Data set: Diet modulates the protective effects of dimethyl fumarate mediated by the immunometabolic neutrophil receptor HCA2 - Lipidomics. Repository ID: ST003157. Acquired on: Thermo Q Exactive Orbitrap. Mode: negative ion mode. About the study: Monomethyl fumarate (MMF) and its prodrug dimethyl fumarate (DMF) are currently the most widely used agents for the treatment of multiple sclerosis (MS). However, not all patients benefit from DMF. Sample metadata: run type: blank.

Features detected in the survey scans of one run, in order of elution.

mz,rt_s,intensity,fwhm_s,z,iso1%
944.817,1033,9.7e3,51,-,-
616.847,1033,9.2e3,41,-,-
1071.777,1034,1.3e4,12,-,-
1014.827,1034,1.2e4,10,-,-
747.842,1034,1.2e4,47,-,-
901.813,1034,1.1e4,43,-,-
803.823,1034,1.0e4,63,-,-
1058.790,1034,9.6e3,20,-,-
868.851,1035,1.1e4,54,-,-
984.843,1035,1.1e4,30,-,-
906.829,1037,1.4e4,25,-,-
935.801,1037,1.3e4,59,-,-
1092.845,1037,1.2e4,40,-,-
960.800,1037,1.1e4,35,-,-
1027.833,1037,1.1e4,99,-,-
604.920,1037,1.0e4,71,-,-
1065.814,1037,1.0e4,17,-,-
974.815,1037,1.0e4,11,-,-
1149.787,1037,1.0e4,7,-,-
774.802,1037,1.0e4,14,-,-
684.836,1037,9.9e3,74,-,-
765.877,1037,9.8e3,41,-,-
1002.814,1037,9.4e3,21,-,-
306.919,1037,9.3e3,56,-,-
1003.790,1039,1.2e4,27,-,-
634.119,1039,1.1e4,221,-,-
638.827,1039,1.1e4,24,-,-
1165.990,1039,1.1e4,7,-,-
912.846,1039,1.0e4,44,-,-
936.839,1039,1.0e4,7,-,-
733.835,1039,9.9e3,124,-,-
881.829,1039,9.5e3,10,-,-
943.857,1040,1.1e4,57,-,-
1095.817,1041,1.0e4,13,-,-
962.765,1043,9.7e3,81,-,-
510.499,1044,9.6e3,105,-,-
1326.736,1044,9.1e3,11,-,-
529.077,1046,9.4e3,130,-,-
509.495,1048,2.2e4,124,-,-
790.835,1048,1.7e4,52,-,-
